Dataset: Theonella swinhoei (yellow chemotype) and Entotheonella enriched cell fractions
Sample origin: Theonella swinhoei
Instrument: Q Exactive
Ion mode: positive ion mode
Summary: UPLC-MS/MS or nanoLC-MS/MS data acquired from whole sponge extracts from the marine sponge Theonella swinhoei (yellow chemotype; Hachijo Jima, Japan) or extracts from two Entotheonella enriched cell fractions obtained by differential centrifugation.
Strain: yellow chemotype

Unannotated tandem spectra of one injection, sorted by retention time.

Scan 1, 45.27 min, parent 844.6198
ProductMz intensity
175.133 281
177.112 55
199.169 96
225.043 57
227.200 1000
228.204 442
229.207 113
233.175 127
255.232 73
256.235 53
283.263 287
284.266 248
285.269 104
299.061 58
307.263 303
308.265 63
312.326 375
313.329 85
323.257 55
427.247 85
438.393 58
535.332 87

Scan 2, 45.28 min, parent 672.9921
ProductMz intensity
223.063 39
225.042 39
227.200 1000
228.204 174
233.174 124
285.009 94
286.009 43
287.006 42
299.061 96
300.062 54
301.060 40
307.263 102
312.326 237
313.329 114
355.070 109
356.071 124
357.068 103
358.069 32
359.026 54
360.028 50
361.026 46
415.037 32

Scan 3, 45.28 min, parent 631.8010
ProductMz intensity
133.086 222
149.023 476
157.122 448
159.138 88
175.133 1000
176.136 99
199.169 121
213.185 275
227.200 872
228.204 260
233.175 403
255.231 100
264.065 87
299.060 78
307.263 144
311.294 213
312.326 375
313.329 80
362.139 96
413.264 90
447.293 77
621.419 83

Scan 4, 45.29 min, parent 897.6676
ProductMz intensity
133.086 436
149.023 1000
150.027 144
157.122 308
171.138 301
173.059 177
175.133 664
221.961 264
225.042 147
227.200 655
233.174 264
239.106 230
239.971 269
266.958 146
285.010 135
299.062 227
307.263 442
309.279 188
312.326 191
341.211 149
359.028 224
375.207 189

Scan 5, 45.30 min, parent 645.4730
ProductMz intensity
149.023 273
157.122 369
159.138 85
173.072 85
175.133 894
176.136 102
227.201 211
233.174 360
255.232 170
264.066 127
304.096 90
307.262 141
312.326 562
313.330 155
334.308 1000
335.311 273
362.138 124
389.250 79
447.291 102
505.334 100
563.375 115
621.419 121

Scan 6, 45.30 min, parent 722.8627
ProductMz intensity
149.023 86
157.122 79
171.005 23
171.138 22
175.133 175
189.016 37
199.169 26
227.200 105
233.175 84
291.215 21
301.141 232
307.263 41
312.326 139
313.329 78
413.266 1000
414.270 25

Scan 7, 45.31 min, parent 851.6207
ProductMz intensity
121.101 82
133.086 251
149.023 384
157.122 192
171.138 1000
172.141 132
175.133 406
199.169 396
219.174 139
223.063 79
225.043 99
227.200 424
228.204 78
233.174 153
285.010 113
299.062 214
307.263 210
309.279 976
310.282 276
312.326 194
355.069 148
359.029 168

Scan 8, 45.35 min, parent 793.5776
ProductMz intensity
113.060 167
115.076 536
117.091 594
118.095 52
127.112 42
133.086 146
149.023 398
157.122 179
167.034 48
175.133 333
176.136 39
184.073 70
199.169 110
225.185 82
227.201 1000
228.204 106
233.175 139
241.180 73
255.232 94
299.061 49
307.263 125
312.326 125

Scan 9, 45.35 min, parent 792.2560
ProductMz intensity
167.035 35
175.133 341
176.136 33
184.073 112
199.169 102
225.185 34
227.200 1000
228.204 99
233.175 163
241.180 119
255.232 92
291.215 34
299.061 64
307.263 116
312.326 116
355.069 40
359.027 38
363.941 41
563.375 31
621.416 34
679.462 35
737.504 30

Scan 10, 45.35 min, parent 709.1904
ProductMz intensity
149.023 247
157.122 403
159.138 110
175.133 1000
176.136 107
199.169 76
227.200 560
228.204 72
233.174 443
234.178 70
255.232 95
264.065 99
291.216 111
299.061 59
304.096 57
307.263 241
309.227 68
312.326 558
313.329 130
339.325 160
362.138 83
413.266 56

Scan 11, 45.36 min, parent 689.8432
ProductMz intensity
149.023 484
150.027 61
157.122 436
159.138 95
171.138 212
175.133 1000
176.136 112
197.154 68
227.200 259
233.175 389
255.232 128
264.066 88
291.217 96
299.062 96
307.263 286
308.266 62
312.326 248
313.329 60
359.027 62
361.028 62
362.139 71
413.267 82

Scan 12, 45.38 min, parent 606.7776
ProductMz intensity
133.086 53
149.023 45
157.122 55
175.133 119
211.976 37
227.200 1000
228.204 209
233.175 54
249.992 24
266.958 60
288.080 22
306.090 22
312.325 41
323.094 41

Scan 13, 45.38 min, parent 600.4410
ProductMz intensity
175.133 1000
176.136 115
195.084 169
225.185 130
227.201 816
228.204 206
233.174 395
255.232 201
264.066 94
299.062 141
300.063 130
301.059 213
307.264 130
312.326 754
313.329 220
358.194 107
362.139 97
389.161 211
390.168 154
405.156 101
449.339 128
598.449 118

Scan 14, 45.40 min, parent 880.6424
ProductMz intensity
133.086 906
135.117 161
149.023 729
157.122 528
171.138 392
173.060 244
175.133 976
225.042 184
227.200 1000
233.175 306
241.216 231
255.232 191
265.962 205
266.959 325
283.263 182
299.061 318
307.263 881
308.266 199
312.326 428
323.257 167
359.027 202
418.995 162

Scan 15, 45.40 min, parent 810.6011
ProductMz intensity
113.060 113
115.076 222
117.091 247
127.112 72
133.086 85
149.023 322
157.122 78
175.133 154
199.169 67
227.200 1000
228.204 136
233.174 63
255.231 52
307.263 70
312.326 74
393.297 66
426.999 46
501.018 120
575.038 87
649.056 176
650.058 36
797.094 35

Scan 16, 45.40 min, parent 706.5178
ProductMz intensity
99.081 281
101.060 89
101.097 84
108.086 122
109.102 53
113.060 134
115.076 750
117.091 1000
118.095 76
133.086 119
149.023 457
150.027 153
157.122 181
175.133 322
227.200 161
233.174 79
307.263 55
312.326 698
313.329 818
314.332 318
393.297 219
394.301 78

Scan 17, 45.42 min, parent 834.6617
ProductMz intensity
173.060 124
175.133 605
184.073 121
219.174 164
225.042 129
227.200 1000
233.174 297
255.231 139
265.194 115
285.009 238
299.061 337
300.062 127
307.263 488
312.326 202
355.069 309
359.028 315
391.336 731
392.339 382
409.346 968
410.349 465
418.994 285
449.337 124

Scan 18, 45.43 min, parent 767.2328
ProductMz intensity
167.034 44
175.133 154
199.169 53
225.185 108
227.200 1000
228.204 146
233.175 74
241.180 92
255.232 39
307.263 66
312.326 62

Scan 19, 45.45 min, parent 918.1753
ProductMz intensity
133.086 216
149.023 270
157.122 129
173.060 96
175.133 247
203.107 161
219.174 58
225.043 62
227.200 230
233.174 76
259.169 1000
260.172 316
266.959 56
299.062 81
307.263 191
312.326 172
313.329 43
359.028 50
401.224 62
457.287 383
513.347 99
916.639 50

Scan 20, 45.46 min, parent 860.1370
ProductMz intensity
119.086 123
121.101 155
123.117 122
133.086 483
149.023 1000
157.123 341
173.059 167
175.133 627
227.200 683
228.204 140
233.174 184
239.972 139
255.232 187
266.958 173
299.062 155
307.263 439
308.266 120
312.326 196
391.335 127
409.346 140
441.298 189
454.424 216

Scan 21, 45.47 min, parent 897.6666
ProductMz intensity
133.086 485
149.023 884
157.122 330
171.138 226
173.060 154
175.133 716
221.961 430
225.042 151
227.201 1000
233.174 269
239.109 167
239.971 383
241.216 464
255.231 135
266.959 156
283.264 138
285.008 134
299.061 269
307.263 350
312.326 260
359.029 216
509.315 145

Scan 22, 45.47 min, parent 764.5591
ProductMz intensity
108.086 105
109.102 96
113.060 256
115.076 772
117.091 917
118.095 68
133.086 159
149.023 955
157.122 197
167.034 137
167.056 67
175.133 316
184.073 116
225.185 95
227.200 1000
228.204 73
233.174 93
241.180 267
299.062 84
307.263 99
312.326 184
393.297 73

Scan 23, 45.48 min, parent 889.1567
ProductMz intensity
133.086 657
133.102 158
149.023 1000
157.122 538
167.056 220
173.060 260
175.133 992
225.042 247
227.200 642
228.204 175
233.175 395
239.092 205
259.169 204
285.010 250
299.061 354
307.263 656
312.326 614
313.328 149
323.258 171
355.071 175
359.029 359
679.456 156

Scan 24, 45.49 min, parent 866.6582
ProductMz intensity
121.101 27
123.117 26
133.086 98
149.023 113
157.122 72
171.138 1000
172.141 148
175.133 133
199.169 47
227.201 522
228.204 84
233.175 61
255.232 59
283.263 80
299.061 34
307.263 107
308.267 24
309.279 927
310.282 249
311.285 47
312.326 44
449.339 26

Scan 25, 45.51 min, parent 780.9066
ProductMz intensity
175.133 32
199.169 135
200.173 22
227.200 1000
228.204 172
255.232 157
256.235 32
285.009 28
287.007 25
299.061 30
300.062 22
301.059 28
355.069 21
356.070 25
357.068 35
358.069 20
359.028 21
361.026 34
393.297 71
413.266 36

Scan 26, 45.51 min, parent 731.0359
ProductMz intensity
225.185 26
227.200 118
233.174 45
307.263 48
312.326 1000
313.329 241
314.332 29

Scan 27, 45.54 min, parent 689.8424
ProductMz intensity
149.023 347
157.122 415
171.138 291
175.133 1000
176.136 102
227.201 461
233.175 458
255.232 92
264.065 89
291.216 96
307.263 351
308.266 86
312.326 381
313.329 98
362.139 102
389.250 96
413.266 103
447.292 96
505.334 126
563.376 103
621.420 98
679.460 123

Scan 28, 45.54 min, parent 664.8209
ProductMz intensity
149.023 173
149.045 81
157.122 283
167.056 150
175.133 640
225.043 168
227.201 1000
228.204 103
233.174 262
239.095 129
255.232 131
264.065 75
285.010 196
299.061 137
307.263 117
312.326 746
313.329 98
341.017 81
342.996 102
355.070 100
359.028 897
383.887 88

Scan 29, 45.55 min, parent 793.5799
ProductMz intensity
113.060 26
115.076 66
117.091 77
133.086 22
149.023 73
157.122 23
171.138 23
175.133 38
199.169 114
227.201 1000
228.204 33
255.232 131
283.263 30

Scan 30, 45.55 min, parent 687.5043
ProductMz intensity
225.042 171
227.201 414
233.175 979
255.232 352
285.009 198
291.216 228
299.061 225
307.263 896
308.266 204
312.326 1000
313.329 376
355.070 207
359.028 452
360.029 312
361.026 253
362.139 218
367.269 173
447.293 182
505.334 179
563.377 171
679.459 190
687.507 202

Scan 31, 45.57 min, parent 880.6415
ProductMz intensity
123.117 147
133.086 584
149.023 736
157.122 305
167.056 131
171.138 281
173.059 149
175.133 631
225.043 129
227.201 1000
233.174 171
241.216 535
255.232 293
265.962 198
266.959 423
283.263 141
299.062 224
307.263 578
312.326 337
355.069 134
359.028 160
418.995 133

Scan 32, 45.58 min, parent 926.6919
ProductMz intensity
133.086 474
149.023 645
157.122 285
167.055 170
173.060 181
175.133 583
223.063 159
225.043 292
227.200 1000
233.174 263
259.170 213
285.009 215
299.061 535
300.063 181
307.100 147
307.263 395
312.326 406
355.070 276
359.028 392
535.331 206
679.464 188
737.503 150

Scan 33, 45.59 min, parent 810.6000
ProductMz intensity
113.060 110
115.076 277
117.091 310
127.112 70
133.086 98
149.023 305
157.122 106
175.133 218
199.169 65
227.201 1000
228.204 126
233.175 84
255.232 59
307.263 108
312.326 107
393.298 53
427.000 60
501.018 163
575.038 123
649.056 239
650.056 41
797.095 49

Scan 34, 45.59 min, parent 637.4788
ProductMz intensity
133.086 77
149.023 141
157.122 181
171.138 49
175.133 421
176.136 41
199.169 70
223.063 54
227.200 241
233.175 196
255.232 56
291.216 43
307.263 52
311.294 59
312.326 1000
313.329 208
326.341 128
389.251 64
447.292 90
505.335 78
563.377 81
621.418 76

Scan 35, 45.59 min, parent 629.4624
ProductMz intensity
175.133 254
223.063 56
225.043 32
227.201 1000
228.204 188
233.175 132
285.010 81
286.010 25
291.217 29
299.061 69
307.263 58
309.227 22
312.326 91
313.329 27
355.070 141
356.070 67
357.068 41
359.028 54
362.139 29
413.266 32
621.418 22
627.481 312

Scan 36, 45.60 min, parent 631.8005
ProductMz intensity
133.086 203
149.023 382
157.122 421
159.138 82
175.133 1000
176.136 101
227.201 499
228.204 268
233.175 420
264.066 98
307.263 145
311.294 418
312.326 601
313.329 135
357.069 81
362.138 131
389.250 85
413.267 74
447.293 102
505.336 99
563.375 108
621.419 119

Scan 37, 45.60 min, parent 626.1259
ProductMz intensity
175.133 27
227.200 150
228.204 22
312.326 1000
313.329 762
314.332 113

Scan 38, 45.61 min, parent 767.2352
ProductMz intensity
159.138 20
167.034 46
175.133 207
176.137 20
185.081 24
199.169 80
225.185 110
227.201 1000
228.204 139
233.175 101
241.180 93
255.232 69
264.065 23
307.263 90
308.267 23
312.326 91
313.329 24
362.138 22
391.335 37
392.340 31
410.272 30
765.499 22

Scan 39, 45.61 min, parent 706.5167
ProductMz intensity
99.081 167
101.060 94
101.097 52
108.086 54
111.044 60
113.060 81
115.076 437
117.091 584
129.055 99
133.086 78
147.065 61
149.023 350
150.027 105
157.122 106
175.133 172
227.200 1000
233.174 49
312.326 574
313.329 647
314.332 236
393.297 144
394.301 47

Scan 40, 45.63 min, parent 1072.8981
ProductMz intensity
81.070 35
87.045 44
89.060 92
95.086 43
105.034 37
109.102 20
113.060 112
117.091 21
133.086 29
149.023 37
199.169 51
227.200 1000
228.204 134
255.232 95
312.325 30

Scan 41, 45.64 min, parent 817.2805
ProductMz intensity
175.133 830
219.174 918
225.043 304
227.201 578
233.174 393
285.010 607
299.062 928
300.063 173
301.142 336
307.263 694
312.326 900
313.329 311
315.119 209
355.070 718
357.182 169
359.028 867
360.029 218
410.270 205
427.245 1000
428.250 278
429.258 538
815.555 304

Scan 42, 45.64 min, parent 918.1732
ProductMz intensity
133.086 553
133.102 153
135.117 150
149.023 669
157.122 315
171.138 177
173.059 203
175.133 537
199.169 244
203.107 228
225.042 195
227.201 639
233.174 223
259.169 1000
260.172 487
299.063 224
307.263 532
312.326 502
323.258 180
401.223 149
410.274 186
457.287 547

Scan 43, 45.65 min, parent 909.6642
ProductMz intensity
133.086 772
135.117 190
149.023 629
157.122 459
171.138 952
173.060 271
175.133 818
195.082 208
225.042 253
227.200 1000
233.175 289
255.232 201
299.062 375
307.263 614
309.279 904
312.326 973
313.330 263
341.212 188
359.028 286
389.165 213
389.217 204
410.274 185

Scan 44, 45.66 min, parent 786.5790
ProductMz intensity
175.133 598
184.073 161
225.043 91
227.201 1000
228.204 215
233.175 319
299.062 149
307.263 316
308.266 80
312.326 224
323.259 71
359.029 101
393.298 207
394.301 243
413.266 145
414.270 148
449.128 157
449.339 591
450.342 225
563.376 78
621.417 71
737.508 82

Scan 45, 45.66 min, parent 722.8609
ProductMz intensity
157.122 79
171.005 26
171.138 26
175.133 215
189.016 35
199.169 36
227.200 261
228.204 36
233.175 90
301.141 249
302.144 21
307.263 49
309.278 22
312.326 127
313.329 49
314.269 33
334.309 21
385.245 27
410.272 57
413.266 1000
414.269 150
679.463 20

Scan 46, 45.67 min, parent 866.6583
ProductMz intensity
121.101 33
133.086 93
149.023 115
157.122 66
171.138 1000
172.141 161
175.133 139
199.169 49
227.201 541
228.204 78
233.174 50
255.232 160
283.263 70
299.062 32
307.263 88
309.279 790
310.282 298
311.286 44
312.325 45
338.186 33
410.272 51
449.339 36

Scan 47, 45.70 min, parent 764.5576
ProductMz intensity
109.102 139
113.060 241
115.076 852
117.091 1000
133.086 165
149.023 579
157.122 225
169.101 287
175.133 353
184.073 113
223.148 113
227.200 771
233.174 112
241.180 172
265.195 134
312.326 126
391.336 814
392.339 261
393.300 102
409.346 293
410.271 115
427.244 132

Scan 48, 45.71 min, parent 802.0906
ProductMz intensity
113.060 65
115.076 166
117.091 177
133.086 51
149.023 1000
150.027 278
151.028 41
157.122 49
167.034 139
171.005 35
175.133 94
184.073 37
189.016 59
227.201 108
233.174 34
301.141 277
307.263 53
312.326 39
357.208 62
410.272 45
413.266 847
414.269 99

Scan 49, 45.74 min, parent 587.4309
ProductMz intensity
133.086 239
149.023 573
157.122 404
175.133 802
195.084 248
199.169 182
213.185 116
227.200 1000
228.204 692
233.174 237
264.065 129
304.097 102
312.326 375
338.341 95
362.137 113
389.158 101
390.166 204
391.164 126
409.267 160
410.271 214
447.293 102
563.378 132

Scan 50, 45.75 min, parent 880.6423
ProductMz intensity
133.086 421
135.117 156
149.023 453
149.132 142
157.122 294
171.138 269
175.133 546
213.184 213
227.201 902
233.174 156
241.216 560
255.232 299
266.959 153
299.062 178
307.263 396
312.327 170
338.340 150
391.253 276
408.252 172
409.265 354
410.271 1000
411.273 282

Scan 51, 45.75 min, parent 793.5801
ProductMz intensity
113.060 254
115.076 834
117.091 1000
118.095 75
133.086 228
149.023 526
157.122 278
171.138 73
175.133 522
184.073 76
199.169 103
227.201 937
228.204 86
233.175 171
255.232 115
283.263 77
299.062 86
307.263 182
312.326 125
391.255 113
409.271 120
410.272 426

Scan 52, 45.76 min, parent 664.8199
ProductMz intensity
149.023 258
157.122 306
167.056 149
174.992 784
175.133 698
176.989 139
225.043 150
227.201 658
233.175 310
239.094 119
251.000 135
252.996 99
255.232 107
285.009 174
299.061 122
312.326 1000
313.329 214
326.341 226
338.342 101
339.323 170
359.028 819
410.271 115

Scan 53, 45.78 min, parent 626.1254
ProductMz intensity
133.086 36
149.023 64
157.122 51
175.133 144
223.063 28
225.043 20
227.200 648
228.204 109
229.206 36
233.174 50
255.232 21
264.066 20
285.009 54
299.061 42
312.326 1000
313.329 758
314.332 106
355.069 81
359.027 38
383.885 20
408.256 45
410.272 25

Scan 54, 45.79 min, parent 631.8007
ProductMz intensity
133.086 202
149.023 877
157.122 412
175.133 1000
176.136 96
227.200 552
228.204 268
233.175 408
264.065 103
307.263 110
311.294 187
312.326 188
338.341 102
362.139 146
391.253 107
408.254 104
409.266 163
410.271 241
447.292 117
505.336 123
563.378 100
621.418 109

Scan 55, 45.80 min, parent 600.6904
ProductMz intensity
175.133 1000
176.136 117
227.201 302
233.175 459
255.232 219
312.325 376
338.342 133
389.250 159
391.254 228
393.269 125
407.248 157
408.256 878
409.263 539
410.271 672
411.275 185
413.265 134
426.266 214
447.293 177
505.335 192
563.376 180
582.510 295
583.513 117

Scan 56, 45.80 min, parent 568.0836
ProductMz intensity
129.055 57
133.086 60
149.023 87
157.122 97
171.102 46
175.133 167
211.976 73
212.164 39
227.200 1000
228.204 108
233.174 44
266.959 41
312.325 62
391.254 34
407.817 34
409.270 51
410.271 191
411.275 41
425.827 76
426.829 46
463.373 56
522.442 37

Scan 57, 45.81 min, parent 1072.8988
ProductMz intensity
81.070 20
89.060 29
95.086 27
113.060 33
199.169 238
200.173 29
227.200 1000
228.204 137
255.232 274
256.235 39

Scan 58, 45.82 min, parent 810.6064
ProductMz intensity
113.060 259
115.076 769
117.091 871
121.101 111
127.112 152
133.086 307
149.023 758
157.122 277
171.138 123
175.133 600
199.169 207
227.200 1000
228.204 140
233.174 231
255.232 145
307.263 410
408.254 144
410.272 352
411.276 115
501.019 200
575.037 136
649.055 287

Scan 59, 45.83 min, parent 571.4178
ProductMz intensity
175.133 458
182.191 201
227.201 1000
228.204 201
233.175 195
235.169 81
312.326 97
321.315 67
338.342 144
362.138 78
365.303 73
391.254 148
395.270 140
407.249 170
408.255 193
409.266 299
410.271 350
411.275 107
413.266 88
423.243 83
426.267 135
569.314 143

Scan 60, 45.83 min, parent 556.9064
ProductMz intensity
167.034 1000
175.133 258
220.003 143
227.201 246
233.175 99
255.232 135
301.060 104
312.326 160
338.341 153
357.068 129
358.068 137
391.254 317
392.258 110
405.232 136
407.248 281
408.254 186
409.266 538
410.271 955
411.274 250
423.243 164
426.267 140
445.249 108

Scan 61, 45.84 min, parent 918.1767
ProductMz intensity
133.086 543
135.117 217
149.023 492
157.122 381
175.133 646
199.169 293
225.042 207
227.201 410
233.175 247
259.169 726
260.173 340
299.061 277
307.263 682
338.342 216
395.270 282
408.255 242
409.271 321
410.272 1000
411.276 288
426.268 218
432.126 273
565.531 225

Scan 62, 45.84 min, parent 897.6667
ProductMz intensity
133.086 279
149.023 329
157.122 173
175.133 356
188.022 226
198.043 135
213.185 195
227.201 565
233.174 156
241.216 246
255.232 355
296.152 142
299.062 165
307.263 211
338.342 145
391.259 174
394.261 503
408.254 174
409.274 563
410.272 1000
411.276 279
509.380 148

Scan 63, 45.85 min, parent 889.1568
ProductMz intensity
133.086 445
149.023 510
157.122 289
175.133 706
221.961 862
227.201 497
233.175 208
239.972 778
266.959 669
283.962 196
299.062 242
300.119 207
307.264 434
338.342 214
356.180 1000
357.182 306
359.029 279
394.301 192
408.255 224
409.271 267
410.272 586
426.268 193
